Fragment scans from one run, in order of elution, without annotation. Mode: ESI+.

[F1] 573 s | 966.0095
mz | rel. int.
159.024 | 0.03
227.037 | 0.05
337.232 | 0.08
758.823 | 0.04
930.996 | 0.03
931.491 | 0.04
931.888 | 0.04
931.999 | 1.00
932.503 | 0.84
932.937 | 0.04
933.004 | 0.48
933.510 | 0.23
934.011 | 0.05
961.516 | 0.03
962.026 | 0.04
966.000 | 0.05

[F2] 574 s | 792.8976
mz | rel. int.
91.013 | 0.06
217.003 | 0.04
227.038 | 0.08
353.038 | 0.04
446.408 | 0.04
499.197 | 0.05
513.523 | 0.05
618.983 | 0.04
623.225 | 0.04
756.787 | 0.04
775.824 | 0.03
788.988 | 0.05
789.161 | 0.04
789.347 | 0.05
789.490 | 0.04
789.853 | 0.05
789.891 | 0.05
792.899 | 1.00

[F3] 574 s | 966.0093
mz | rel. int.
337.236 | 0.13
338.232 | 0.03
647.612 | 0.05
930.985 | 0.04
931.499 | 0.05
932.001 | 0.98
932.505 | 1.00
933.006 | 0.51
933.444 | 0.03
933.511 | 0.26
934.006 | 0.05
934.517 | 0.04
961.519 | 0.03
962.037 | 0.05
962.537 | 0.05
963.044 | 0.03
963.083 | 0.03
966.004 | 0.06

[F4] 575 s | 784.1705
mz | rel. int.
227.038 | 0.04
273.287 | 0.04
389.396 | 0.05
467.476 | 0.04
473.457 | 0.03
503.493 | 0.03
764.486 | 0.04
764.812 | 0.09
765.159 | 0.04
765.499 | 0.03
767.813 | 0.04
768.137 | 0.03
781.503 | 0.03
781.826 | 0.07
782.186 | 0.07
782.510 | 0.06
782.579 | 0.03
784.169 | 1.00

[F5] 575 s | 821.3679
mz | rel. int.
157.184 | 0.06
227.038 | 0.07
311.306 | 0.04
363.054 | 0.04
764.490 | 0.06
764.820 | 0.11
768.832 | 0.04
774.134 | 0.04
797.865 | 0.17
798.348 | 0.09
799.849 | 0.04
817.672 | 0.05
817.874 | 0.06
817.924 | 0.07
818.257 | 0.05
818.392 | 0.14
818.894 | 0.10
821.370 | 1.00

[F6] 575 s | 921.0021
mz | rel. int.
117.135 | 0.26
175.197 | 0.11
186.192 | 0.10
244.257 | 0.11
273.289 | 0.13
302.825 | 0.11
389.404 | 0.13
505.525 | 0.10
563.590 | 0.14
621.651 | 0.15
679.717 | 0.13
737.783 | 0.15
853.915 | 0.09
916.973 | 0.58
917.469 | 1.00
917.970 | 0.48
918.481 | 0.24
918.973 | 0.14

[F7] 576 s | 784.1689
mz | rel. int.
87.076 | 0.03
117.137 | 0.03
227.040 | 0.03
313.323 | 0.03
337.231 | 0.03
400.410 | 0.03
496.528 | 0.02
629.367 | 0.02
764.478 | 0.05
765.491 | 0.04
777.677 | 0.02
780.822 | 0.04
781.510 | 0.03
781.873 | 0.04
782.174 | 0.05
782.389 | 0.03
782.511 | 0.06
784.171 | 1.00

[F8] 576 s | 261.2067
mz | rel. int.
131.098 | 1.00
177.158 | 0.68
189.164 | 0.88
191.972 | 0.68
203.169 | 0.59

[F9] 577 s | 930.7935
mz | rel. int.
117.110 | 0.03
226.994 | 0.05
447.373 | 0.04
505.429 | 0.03
563.471 | 0.03
679.591 | 0.04
737.646 | 0.03
792.741 | 0.06
793.747 | 0.04
795.693 | 0.04
880.784 | 0.03
907.786 | 0.10
908.292 | 0.09
908.787 | 0.03
928.287 | 0.03
928.333 | 0.07
928.825 | 0.07
930.799 | 1.00

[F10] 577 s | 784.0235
mz | rel. int.
87.058 | 0.02
226.995 | 0.05
400.341 | 0.02
445.327 | 0.02
467.390 | 0.03
487.923 | 0.02
583.510 | 0.02
621.542 | 0.02
737.635 | 0.02
764.332 | 0.05
764.657 | 0.05
765.019 | 0.03
776.721 | 0.03
781.688 | 0.06
781.768 | 0.03
782.034 | 0.05
782.361 | 0.04
784.023 | 1.00

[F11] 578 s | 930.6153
mz | rel. int.
226.952 | 0.02
389.255 | 0.02
447.288 | 0.02
563.381 | 0.03
621.417 | 0.03
679.470 | 0.04
792.597 | 0.16
793.596 | 0.07
795.538 | 0.03
878.579 | 0.02
907.614 | 0.07
908.118 | 0.06
908.612 | 0.03
911.631 | 0.02
927.640 | 0.02
928.147 | 0.06
928.643 | 0.07
930.621 | 1.00

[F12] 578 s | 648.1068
mz | rel. int.
186.119 | 0.02
226.956 | 0.03
233.074 | 0.03
305.875 | 0.04
337.106 | 0.42
338.105 | 0.06
351.224 | 0.02
379.238 | 0.02
628.764 | 0.31
629.100 | 0.35
629.432 | 0.18
629.766 | 0.03
630.091 | 0.04
633.151 | 0.02
636.432 | 0.03
645.471 | 0.06
646.440 | 0.11
648.109 | 1.00

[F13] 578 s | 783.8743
mz | rel. int.
101.098 | 0.02
226.952 | 0.03
496.334 | 0.02
501.288 | 0.02
525.345 | 0.02
554.370 | 0.02
719.493 | 0.02
737.504 | 0.02
764.186 | 0.03
764.529 | 0.02
764.861 | 0.04
780.510 | 0.03
781.223 | 0.03
781.533 | 0.02
781.593 | 0.03
781.878 | 0.06
782.210 | 0.03
783.875 | 1.00

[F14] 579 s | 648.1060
mz | rel. int.
226.958 | 0.02
305.871 | 0.02
337.104 | 0.26
338.102 | 0.04
389.252 | 0.02
438.292 | 0.02
467.316 | 0.02
621.419 | 0.02
621.894 | 0.02
628.429 | 0.02
628.757 | 0.15
629.097 | 0.17
629.427 | 0.09
629.759 | 0.05
645.452 | 0.03
645.800 | 0.02
646.423 | 0.06
648.108 | 1.00

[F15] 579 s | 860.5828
mz | rel. int.
226.949 | 0.11
362.930 | 0.04
488.873 | 0.04
766.564 | 0.06
792.597 | 1.00
793.603 | 0.60
794.602 | 0.17
795.604 | 0.06
841.570 | 0.18
841.783 | 0.04
841.909 | 0.20
842.263 | 0.18
842.588 | 0.14
842.907 | 0.04
857.558 | 0.06
857.668 | 0.06
858.583 | 0.07
860.577 | 0.20

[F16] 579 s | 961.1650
mz | rel. int.
226.952 | 0.04
337.102 | 0.03
792.593 | 0.08
793.587 | 0.03
908.118 | 0.04
930.618 | 0.13
931.127 | 0.09
931.639 | 0.21
932.142 | 0.22
932.646 | 0.09
933.150 | 0.04
957.623 | 0.03
957.676 | 0.03
958.171 | 0.04
958.665 | 0.05
959.113 | 0.04
959.663 | 0.28
961.167 | 1.00

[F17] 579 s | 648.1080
mz | rel. int.
81.032 | 0.01
117.089 | 0.02
233.176 | 0.01
243.939 | 0.01
247.830 | 0.01
302.211 | 0.01
337.103 | 0.20
338.102 | 0.03
447.296 | 0.01
628.753 | 0.07
629.093 | 0.05
629.432 | 0.04
629.762 | 0.02
631.442 | 0.01
645.448 | 0.02
646.126 | 0.01
646.440 | 0.04
648.108 | 1.00

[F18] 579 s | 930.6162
mz | rel. int.
87.043 | 0.03
99.079 | 0.02
226.949 | 0.03
445.278 | 0.02
737.495 | 0.02
792.595 | 0.07
793.603 | 0.04
794.619 | 0.01
878.599 | 0.02
879.090 | 0.02
880.618 | 0.02
907.621 | 0.10
908.120 | 0.09
908.624 | 0.05
910.417 | 0.01
928.137 | 0.08
928.649 | 0.07
930.621 | 1.00

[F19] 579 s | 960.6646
mz | rel. int.
117.092 | 0.01
158.964 | 0.02
226.948 | 0.02
505.328 | 0.02
737.507 | 0.01
792.613 | 0.02
793.585 | 0.02
873.573 | 0.01
930.616 | 0.11
931.125 | 0.11
931.630 | 0.15
932.140 | 0.06
932.638 | 0.01
957.190 | 0.02
957.655 | 0.02
958.187 | 0.03
958.701 | 0.04
960.666 | 1.00

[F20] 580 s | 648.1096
mz | rel. int.
115.075 | 0.01
117.090 | 0.01
226.953 | 0.01
267.177 | 0.02
305.873 | 0.02
325.213 | 0.01
337.105 | 0.11
338.108 | 0.02
447.296 | 0.01
505.340 | 0.01
563.380 | 0.01
621.423 | 0.01
628.409 | 0.01
628.761 | 0.03
629.098 | 0.02
629.434 | 0.01
646.460 | 0.02
648.110 | 1.00

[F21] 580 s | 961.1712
mz | rel. int.
226.953 | 0.02
268.856 | 0.01
362.924 | 0.01
389.248 | 0.01
430.915 | 0.01
739.515 | 0.01
792.605 | 0.01
930.623 | 0.07
931.121 | 0.07
931.641 | 0.04
932.141 | 0.06
932.651 | 0.02
957.375 | 0.02
958.198 | 0.03
958.697 | 0.02
959.177 | 0.03
959.660 | 0.28
961.171 | 1.00

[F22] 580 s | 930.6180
mz | rel. int.
87.044 | 0.04
226.950 | 0.03
563.383 | 0.01
587.552 | 0.01
737.513 | 0.01
792.601 | 0.04
793.602 | 0.01
878.602 | 0.01
901.602 | 0.01
902.093 | 0.02
907.621 | 0.10
908.119 | 0.06
908.613 | 0.03
927.681 | 0.01
928.138 | 0.06
928.648 | 0.10
928.716 | 0.01
930.623 | 1.00

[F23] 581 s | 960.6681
mz | rel. int.
226.954 | 0.01
337.109 | 0.01
389.249 | 0.01
503.318 | 0.01
563.377 | 0.01
621.411 | 0.01
930.624 | 0.05
931.120 | 0.04
931.634 | 0.03
932.135 | 0.01
932.647 | 0.01
957.671 | 0.02
958.117 | 0.01
958.191 | 0.06
958.600 | 0.01
958.676 | 0.04
959.117 | 0.01
960.668 | 1.00

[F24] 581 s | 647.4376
mz | rel. int.
117.093 | 0.04
305.872 | 0.03
331.211 | 0.04
337.109 | 0.33
344.905 | 0.04
387.239 | 0.03
389.259 | 0.05
437.285 | 0.04
438.293 | 0.06
447.295 | 0.05
505.339 | 0.07
561.356 | 0.03
608.417 | 0.05
621.413 | 0.05
628.416 | 0.08
628.765 | 0.08
629.095 | 0.03
647.436 | 1.00

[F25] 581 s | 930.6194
mz | rel. int.
87.044 | 0.04
226.951 | 0.05
420.882 | 0.01
591.367 | 0.02
679.464 | 0.01
792.587 | 0.02
878.601 | 0.01
879.106 | 0.02
884.620 | 0.02
901.584 | 0.02
902.605 | 0.02
907.619 | 0.11
908.131 | 0.06
908.622 | 0.09
909.117 | 0.03
928.145 | 0.06
928.644 | 0.06
930.623 | 1.00

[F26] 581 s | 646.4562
mz | rel. int.
101.096 | 0.21
175.134 | 0.29
226.951 | 0.30
248.164 | 0.30
325.216 | 0.27
337.105 | 1.00
371.243 | 0.20
387.239 | 0.19
389.251 | 0.39
409.770 | 0.17
438.293 | 0.18
445.293 | 0.17
447.288 | 0.16
467.808 | 0.17
505.331 | 0.31
563.381 | 0.21
621.425 | 0.23
628.767 | 0.27

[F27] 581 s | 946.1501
mz | rel. int.
175.135 | 0.04
200.955 | 0.03
226.952 | 0.10
233.179 | 0.04
235.164 | 0.03
273.187 | 0.05
337.108 | 0.05
362.932 | 0.05
795.565 | 0.03
909.129 | 0.03
922.632 | 0.04
923.139 | 0.11
923.634 | 0.05
943.152 | 0.06
943.657 | 0.10
944.179 | 0.04
944.635 | 0.16
946.149 | 1.00

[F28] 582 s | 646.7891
mz | rel. int.
186.125 | 0.45
215.146 | 0.56
233.175 | 0.64
247.829 | 0.46
267.174 | 0.46
305.872 | 0.47
306.203 | 0.37
325.217 | 0.37
331.219 | 0.42
337.105 | 0.91
389.248 | 0.38
409.266 | 0.39
496.331 | 0.39
563.369 | 0.40
608.414 | 0.37
621.419 | 0.61
628.753 | 0.41
646.787 | 1.00

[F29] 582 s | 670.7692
mz | rel. int.
90.977 | 0.04
135.006 | 0.04
158.965 | 0.03
226.951 | 0.15
325.196 | 0.04
385.229 | 0.10
386.244 | 0.03
646.944 | 0.03
647.432 | 0.20
647.777 | 0.10
648.109 | 0.76
648.443 | 1.00
648.773 | 0.46
649.111 | 0.39
649.440 | 0.10
649.723 | 0.03
649.775 | 0.04
668.116 | 0.03

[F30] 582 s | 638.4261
mz | rel. int.
81.032 | 0.13
117.088 | 0.06
157.102 | 0.06
158.964 | 0.12
226.951 | 0.22
228.144 | 0.06
247.830 | 0.13
337.100 | 0.09
362.917 | 0.07
380.246 | 0.06
430.909 | 0.06
438.794 | 0.10
447.291 | 0.07
467.313 | 0.09
496.325 | 0.06
505.335 | 0.06
554.367 | 0.09
638.426 | 1.00

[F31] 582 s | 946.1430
mz | rel. int.
99.079 | 0.03
117.089 | 0.04
158.970 | 0.03
216.926 | 0.06
226.949 | 0.04
302.211 | 0.03
505.339 | 0.03
563.371 | 0.04
621.412 | 0.03
737.495 | 0.04
793.530 | 0.03
922.628 | 0.11
923.154 | 0.06
923.631 | 0.02
943.174 | 0.04
943.657 | 0.08
944.624 | 0.10
946.146 | 1.00

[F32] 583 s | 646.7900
mz | rel. int.
99.079 | 0.32
117.093 | 0.23
186.124 | 0.53
215.146 | 0.23
244.163 | 0.36
247.827 | 0.30
248.169 | 0.29
267.176 | 0.48
337.104 | 1.00
371.246 | 0.21
389.250 | 0.28
409.273 | 0.21
447.294 | 0.38
505.333 | 0.37
563.375 | 0.32
621.419 | 0.43
628.414 | 0.24
646.794 | 0.50

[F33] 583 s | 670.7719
mz | rel. int.
90.977 | 0.03
226.949 | 0.10
247.162 | 0.03
362.925 | 0.05
385.235 | 0.09
417.264 | 0.03
573.056 | 0.03
647.439 | 0.18
647.771 | 0.12
648.108 | 0.97
648.441 | 1.00
648.776 | 0.88
649.111 | 0.34
649.437 | 0.11
649.670 | 0.03
667.112 | 0.10
667.460 | 0.15
668.427 | 0.05

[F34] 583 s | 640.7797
mz | rel. int.
175.133 | 0.10
186.123 | 0.07
248.158 | 0.08
267.177 | 0.11
325.209 | 0.08
351.228 | 0.09
380.246 | 0.08
389.252 | 0.11
409.267 | 0.09
467.313 | 0.07
637.190 | 0.25
637.437 | 0.34
637.695 | 0.16
637.759 | 0.10
638.092 | 0.79
638.430 | 1.00
638.757 | 0.50
639.094 | 0.27

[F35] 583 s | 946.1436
mz | rel. int.
117.093 | 0.05
175.132 | 0.04
226.954 | 0.06
273.195 | 0.04
273.697 | 0.04
447.281 | 0.04
505.321 | 0.04
561.353 | 0.05
563.374 | 0.04
621.414 | 0.05
679.459 | 0.06
737.500 | 0.03
795.536 | 0.05
922.648 | 0.09
923.141 | 0.06
923.635 | 0.04
943.654 | 0.05
946.144 | 1.00

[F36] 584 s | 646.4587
mz | rel. int.
99.081 | 0.63
117.092 | 0.85
215.145 | 0.48
233.172 | 0.51
244.161 | 0.55
247.828 | 0.71
267.176 | 0.58
306.209 | 0.48
325.221 | 0.81
337.105 | 1.00
389.254 | 0.49
409.266 | 0.60
447.293 | 0.64
467.308 | 0.44
505.335 | 0.72
621.419 | 0.56
622.419 | 0.47
646.458 | 0.92

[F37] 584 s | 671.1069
mz | rel. int.
158.966 | 0.04
226.957 | 0.05
647.434 | 0.06
647.778 | 0.07
648.110 | 1.00
648.445 | 0.90
648.780 | 0.56
649.112 | 0.28
649.451 | 0.10
649.778 | 0.04
667.446 | 0.03
667.785 | 0.04
669.431 | 0.14

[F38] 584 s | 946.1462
mz | rel. int.
117.092 | 0.07
157.123 | 0.05
175.134 | 0.04
215.144 | 0.05
226.951 | 0.04
244.163 | 0.05
360.248 | 0.04
505.330 | 0.04
563.373 | 0.07
564.372 | 0.04
679.464 | 0.06
737.492 | 0.05
853.585 | 0.04
922.644 | 0.06
923.151 | 0.06
943.648 | 0.04
944.635 | 0.06
946.149 | 1.00

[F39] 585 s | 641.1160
mz | rel. int.
81.031 | 0.18
117.091 | 0.14
215.145 | 0.14
247.831 | 0.19
248.160 | 0.12
267.175 | 0.13
273.186 | 0.11
438.281 | 0.12
467.309 | 0.12
621.423 | 0.10
637.437 | 0.20
637.684 | 0.15
637.937 | 0.11
638.097 | 0.84
638.429 | 1.00
638.762 | 0.59
639.098 | 0.20
639.430 | 0.13

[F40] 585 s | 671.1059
mz | rel. int.
226.954 | 0.03
647.440 | 0.04
647.751 | 0.03
648.111 | 0.79
648.443 | 1.00
648.782 | 0.50
649.111 | 0.22
649.453 | 0.05
649.783 | 0.05
667.449 | 0.04
667.798 | 0.04
669.433 | 0.18
669.512 | 0.04

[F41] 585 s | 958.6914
mz | rel. int.
99.080 | 0.13
226.952 | 0.19
429.287 | 0.13
487.331 | 0.15
505.337 | 0.19
563.378 | 0.20
621.421 | 0.15
679.466 | 0.37
737.516 | 0.27
738.508 | 0.24
795.543 | 0.23
796.541 | 0.14
853.595 | 0.14
854.607 | 0.15
911.634 | 0.15
937.150 | 0.15
957.153 | 0.16
958.695 | 1.00

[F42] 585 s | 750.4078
mz | rel. int.
226.952 | 0.09
243.938 | 0.04
331.142 | 0.04
471.146 | 0.04
648.109 | 0.05
648.433 | 0.06
677.306 | 0.04
693.349 | 0.15
695.344 | 0.09
696.348 | 0.08
709.383 | 1.00
710.389 | 0.51
711.380 | 0.57
712.382 | 0.20
713.389 | 0.06
729.163 | 0.06
747.487 | 0.07
748.499 | 0.06

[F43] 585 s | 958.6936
mz | rel. int.
117.092 | 0.17
175.132 | 0.07
215.142 | 0.09
226.951 | 0.18
389.259 | 0.10
505.335 | 0.17
563.377 | 0.13
621.413 | 0.10
622.411 | 0.08
679.466 | 0.15
737.500 | 0.23
738.510 | 0.09
795.547 | 0.10
853.591 | 0.09
937.139 | 0.09
953.279 | 0.08
957.168 | 0.13
958.692 | 1.00

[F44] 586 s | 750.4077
mz | rel. int.
158.961 | 0.09
216.925 | 0.04
226.953 | 0.10
333.069 | 0.06
365.133 | 0.05
471.149 | 0.05
489.183 | 0.05
631.423 | 0.05
693.349 | 0.25
694.366 | 0.08
695.345 | 0.06
709.383 | 1.00
710.294 | 0.04
710.382 | 0.56
711.380 | 0.52
712.381 | 0.18
747.488 | 0.09
748.525 | 0.04

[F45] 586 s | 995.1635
mz | rel. int.
226.949 | 0.07
337.106 | 0.06
959.654 | 0.06
960.149 | 0.07
960.582 | 0.04
960.667 | 0.84
961.171 | 1.00
961.671 | 0.51
962.173 | 0.15
962.613 | 0.03
962.691 | 0.03
995.160 | 0.05

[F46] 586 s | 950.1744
mz | rel. int.
117.091 | 0.10
226.953 | 0.24
233.173 | 0.11
302.210 | 0.13
331.228 | 0.09
360.250 | 0.12
447.292 | 0.13
505.348 | 0.10
563.381 | 0.10
679.454 | 0.14
737.503 | 0.18
795.548 | 0.25
922.637 | 0.12
945.647 | 0.42
946.145 | 1.00
946.639 | 0.55
947.144 | 0.34
947.657 | 0.10

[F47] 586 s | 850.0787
mz | rel. int.
177.016 | 0.07
200.949 | 0.05
226.951 | 0.21
270.988 | 0.05
783.529 | 0.05
814.534 | 0.08
815.031 | 0.08
815.595 | 0.06
826.565 | 0.12
827.057 | 0.06
845.616 | 0.07
846.604 | 0.10
846.919 | 0.05
847.132 | 0.05
847.247 | 0.12
847.614 | 0.08
848.568 | 0.05
850.077 | 1.00

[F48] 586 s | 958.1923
mz | rel. int.
226.952 | 0.14
389.256 | 0.13
447.292 | 0.12
448.302 | 0.11
505.338 | 0.13
563.381 | 0.19
621.417 | 0.23
622.418 | 0.12
679.460 | 0.15
680.463 | 0.10
737.508 | 0.22
795.534 | 0.11
796.527 | 0.11
853.596 | 0.13
936.635 | 0.10
937.153 | 0.12
937.644 | 0.13
958.194 | 1.00

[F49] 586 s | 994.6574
mz | rel. int.
226.951 | 0.08
337.107 | 0.06
959.653 | 0.08
960.147 | 0.09
960.666 | 0.81
961.063 | 0.04
961.170 | 1.00
961.674 | 0.59
962.169 | 0.24
962.685 | 0.04
991.176 | 0.03
994.656 | 0.08

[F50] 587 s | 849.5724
mz | rel. int.
99.078 | 0.05
158.962 | 0.10
226.945 | 0.07
531.484 | 0.05
808.013 | 0.08
815.045 | 0.05
815.534 | 0.07
826.569 | 0.15
827.080 | 0.10
845.071 | 0.06
846.592 | 0.07
846.901 | 0.05
847.102 | 0.08
847.449 | 0.05
847.542 | 0.05
847.608 | 0.11
847.905 | 0.07
849.580 | 1.00

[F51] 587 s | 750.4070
mz | rel. int.
135.005 | 0.04
226.954 | 0.07
337.102 | 0.04
648.115 | 0.04
648.773 | 0.06
655.314 | 0.04
693.351 | 0.13
694.354 | 0.08
695.350 | 0.09
709.381 | 1.00
710.384 | 0.32
711.382 | 0.40
712.387 | 0.21
730.833 | 0.05
746.260 | 0.04
747.477 | 0.07
748.514 | 0.06
750.417 | 0.04

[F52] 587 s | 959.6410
mz | rel. int.
226.951 | 0.07
331.208 | 0.03
447.298 | 0.04
503.323 | 0.03
505.333 | 0.03
563.376 | 0.03
621.419 | 0.06
679.460 | 0.07
737.504 | 0.07
795.542 | 0.08
912.641 | 0.03
936.635 | 0.08
937.137 | 0.05
949.684 | 0.03
957.156 | 0.05
957.677 | 0.08
958.097 | 0.04
959.646 | 1.00

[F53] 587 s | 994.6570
mz | rel. int.
226.951 | 0.11
337.107 | 0.10
648.441 | 0.04
959.646 | 0.10
960.134 | 0.09
960.666 | 1.00
960.803 | 0.03
961.167 | 0.79
961.671 | 0.55
962.170 | 0.22
962.668 | 0.11
990.182 | 0.04
990.666 | 0.03
991.222 | 0.03
991.662 | 0.03
994.646 | 0.05

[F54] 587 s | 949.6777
mz | rel. int.
101.097 | 0.24
117.090 | 0.28
175.134 | 0.20
186.122 | 0.26
226.949 | 0.29
233.174 | 0.18
273.185 | 0.17
302.211 | 0.15
331.225 | 0.16
563.373 | 0.18
621.418 | 0.21
737.504 | 0.27
795.553 | 0.22
911.630 | 0.17
945.643 | 0.99
946.143 | 1.00
946.654 | 0.55
947.146 | 0.27

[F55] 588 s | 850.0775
mz | rel. int.
226.952 | 0.17
337.105 | 0.07
362.924 | 0.07
557.733 | 0.08
565.433 | 0.06
648.104 | 0.06
648.443 | 0.08
807.017 | 0.05
826.572 | 0.24
827.077 | 0.07
827.876 | 0.06
828.551 | 0.07
833.355 | 0.08
847.076 | 0.08
847.599 | 0.18
847.933 | 0.06
848.151 | 0.06
850.080 | 1.00

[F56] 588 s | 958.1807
mz | rel. int.
226.950 | 0.50
371.240 | 0.33
389.252 | 0.39
447.293 | 0.33
505.332 | 0.46
563.370 | 0.59
621.415 | 1.00
679.463 | 0.70
680.472 | 0.36
719.486 | 0.34
737.507 | 0.49
793.548 | 0.37
795.542 | 0.65
853.585 | 0.51
911.633 | 0.39
936.631 | 0.56
937.142 | 0.67
937.647 | 0.45

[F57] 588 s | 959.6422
mz | rel. int.
87.045 | 0.03
117.092 | 0.03
389.252 | 0.04
445.277 | 0.03
447.290 | 0.04
505.334 | 0.03
563.381 | 0.04
621.417 | 0.04
679.458 | 0.04
737.510 | 0.05
795.552 | 0.04
911.637 | 0.03
936.642 | 0.07
937.136 | 0.07
937.645 | 0.07
957.166 | 0.11
957.669 | 0.07
959.648 | 1.00

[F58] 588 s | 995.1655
mz | rel. int.
226.951 | 0.11
337.102 | 0.10
939.657 | 0.03
959.647 | 0.20
960.146 | 0.18
960.667 | 0.94
961.172 | 1.00
961.671 | 0.44
962.173 | 0.18
962.667 | 0.07
990.702 | 0.04
991.198 | 0.03
995.158 | 0.04

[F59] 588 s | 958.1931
mz | rel. int.
226.950 | 0.24
389.253 | 0.23
505.339 | 0.21
506.342 | 0.21
563.382 | 0.28
621.420 | 0.42
679.468 | 0.44
737.504 | 0.65
793.537 | 0.23
795.540 | 0.44
853.582 | 0.24
908.126 | 0.21
911.627 | 0.27
936.641 | 0.37
937.153 | 0.54
937.650 | 0.32
938.166 | 0.26
958.187 | 1.00

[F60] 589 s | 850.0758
mz | rel. int.
133.033 | 0.08
158.966 | 0.08
175.136 | 0.06
213.151 | 0.04
226.951 | 0.15
243.941 | 0.05
362.931 | 0.06
447.898 | 0.05
707.466 | 0.04
806.539 | 0.05
814.552 | 0.06
816.040 | 0.05
825.066 | 0.05
826.564 | 0.06
827.087 | 0.11
846.606 | 0.06
847.623 | 0.10
850.079 | 1.00

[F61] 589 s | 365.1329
mz | rel. int.
90.977 | 0.07
158.964 | 0.08
163.000 | 0.01
226.952 | 0.14
227.956 | 0.01
243.099 | 0.01
252.870 | 0.01
310.872 | 0.01
362.235 | 0.01
363.249 | 0.02
365.136 | 1.00

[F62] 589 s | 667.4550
mz | rel. int.
158.964 | 0.12
226.954 | 0.22
362.928 | 0.10
430.924 | 0.04
447.293 | 0.03
647.418 | 0.04
647.765 | 0.04
648.108 | 1.00
648.333 | 0.04
648.443 | 0.97
648.586 | 0.03
648.779 | 0.61
649.062 | 0.04
649.112 | 0.19
649.441 | 0.05
649.792 | 0.04
665.415 | 0.04
667.454 | 0.30

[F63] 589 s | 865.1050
mz | rel. int.
158.961 | 0.12
226.951 | 0.68
337.105 | 0.10
430.928 | 0.12
783.887 | 0.17
841.584 | 0.65
841.913 | 0.61
842.258 | 0.69
842.591 | 0.22
860.584 | 0.12
860.926 | 0.50
861.259 | 0.41
861.588 | 0.15
861.949 | 0.17
862.516 | 0.11
862.913 | 0.11
863.578 | 0.29
865.105 | 1.00

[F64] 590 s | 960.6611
mz | rel. int.
505.336 | 0.01
621.423 | 0.01
679.456 | 0.01
737.506 | 0.01
853.581 | 0.01
936.638 | 0.01
937.138 | 0.01
937.644 | 0.01
938.141 | 0.01
957.163 | 0.01
957.663 | 0.01
958.180 | 0.03
958.690 | 0.04
959.132 | 0.01
960.665 | 1.00

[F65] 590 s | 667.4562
mz | rel. int.
90.978 | 0.04
158.965 | 0.08
226.949 | 0.29
294.945 | 0.04
311.291 | 0.06
362.925 | 0.11
430.920 | 0.07
625.987 | 0.04
647.422 | 0.11
647.774 | 0.04
648.108 | 1.00
648.442 | 0.77
648.719 | 0.04
648.773 | 0.46
649.119 | 0.15
649.207 | 0.03
665.443 | 0.07
667.452 | 0.72

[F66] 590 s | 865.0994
mz | rel. int.
226.952 | 0.22
362.921 | 0.06
430.917 | 0.08
841.587 | 0.23
841.917 | 0.51
842.255 | 0.25
842.585 | 0.19
842.920 | 0.09
843.262 | 0.12
860.585 | 0.09
860.916 | 0.15
861.253 | 0.22
861.598 | 0.17
862.253 | 0.07
862.588 | 0.06
863.548 | 0.15
863.582 | 0.12
865.099 | 1.00

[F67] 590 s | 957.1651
mz | rel. int.
99.083 | 0.21
175.132 | 0.26
226.950 | 0.48
371.239 | 0.33
447.290 | 0.35
505.329 | 0.22
621.422 | 0.26
648.438 | 0.19
679.458 | 0.36
737.498 | 0.38
853.587 | 0.22
899.601 | 0.23
911.632 | 0.36
936.636 | 1.00
937.140 | 0.80
937.639 | 0.43
938.143 | 0.26
957.173 | 0.60

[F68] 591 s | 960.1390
mz | rel. int.
117.092 | 0.02
226.955 | 0.02
505.337 | 0.01
563.374 | 0.01
621.417 | 0.02
679.455 | 0.03
737.511 | 0.02
795.547 | 0.01
936.637 | 0.06
937.141 | 0.05
937.639 | 0.03
938.139 | 0.01
938.654 | 0.01
957.167 | 0.06
957.319 | 0.01
957.659 | 0.07
958.182 | 0.10
960.145 | 1.00

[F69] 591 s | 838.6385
mz | rel. int.
158.964 | 0.13
226.951 | 0.32
273.200 | 0.04
362.929 | 0.09
430.917 | 0.09
431.930 | 0.04
553.368 | 0.04
566.893 | 0.08
641.449 | 0.05
768.122 | 0.05
782.865 | 0.05
783.542 | 0.14
783.874 | 0.21
784.217 | 0.16
795.542 | 0.08
835.579 | 0.10
836.573 | 0.08
838.643 | 1.00

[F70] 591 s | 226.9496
mz | rel. int.
90.976 | 1.00
91.975 | 0.03
144.100 | 0.08
158.961 | 0.43
175.159 | 0.03

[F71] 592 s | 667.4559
mz | rel. int.
158.964 | 0.04
226.950 | 0.14
267.174 | 0.02
273.186 | 0.03
311.290 | 0.02
362.924 | 0.06
430.913 | 0.04
647.432 | 0.05
647.758 | 0.04
648.107 | 0.28
648.445 | 0.25
648.777 | 0.13
649.112 | 0.08
649.445 | 0.02
664.456 | 0.02
665.257 | 0.02
665.954 | 0.11
667.456 | 1.00

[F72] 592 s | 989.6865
mz | rel. int.
158.967 | 0.03
216.918 | 0.03
226.950 | 0.11
959.493 | 0.02
959.570 | 0.03
959.644 | 0.14
960.136 | 0.11
960.666 | 0.37
961.168 | 0.21
961.294 | 0.03
961.667 | 0.10
962.150 | 0.06
965.292 | 0.02
985.827 | 0.03
986.198 | 0.06
987.239 | 0.05
987.713 | 0.06
989.685 | 1.00

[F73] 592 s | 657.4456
mz | rel. int.
158.962 | 0.05
216.925 | 0.06
218.917 | 0.06
226.950 | 0.18
267.183 | 0.05
320.862 | 0.05
352.902 | 0.08
446.280 | 0.06
637.189 | 0.09
641.454 | 0.05
642.761 | 0.05
643.105 | 0.06
654.434 | 0.07
654.919 | 0.06
655.427 | 0.05
655.487 | 0.09
655.809 | 0.05
657.439 | 1.00

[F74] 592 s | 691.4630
mz | rel. int.
216.920 | 0.13
226.952 | 0.29
345.182 | 0.09
365.134 | 0.10
414.990 | 0.09
421.351 | 0.09
648.110 | 0.19
648.444 | 0.16
666.793 | 0.45
667.122 | 0.28
667.454 | 0.68
667.785 | 0.60
668.118 | 0.53
668.299 | 0.11
668.807 | 0.09
689.442 | 0.39
689.534 | 0.09
691.465 | 1.00

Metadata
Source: Homo sapiens
Mass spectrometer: maXis
Study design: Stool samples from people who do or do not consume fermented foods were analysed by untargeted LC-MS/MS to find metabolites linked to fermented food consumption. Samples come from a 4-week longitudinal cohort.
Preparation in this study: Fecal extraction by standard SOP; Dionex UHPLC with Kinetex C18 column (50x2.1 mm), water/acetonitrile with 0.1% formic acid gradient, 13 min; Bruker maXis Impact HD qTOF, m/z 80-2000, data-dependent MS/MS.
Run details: material: feces
Study: Danone fermentation study
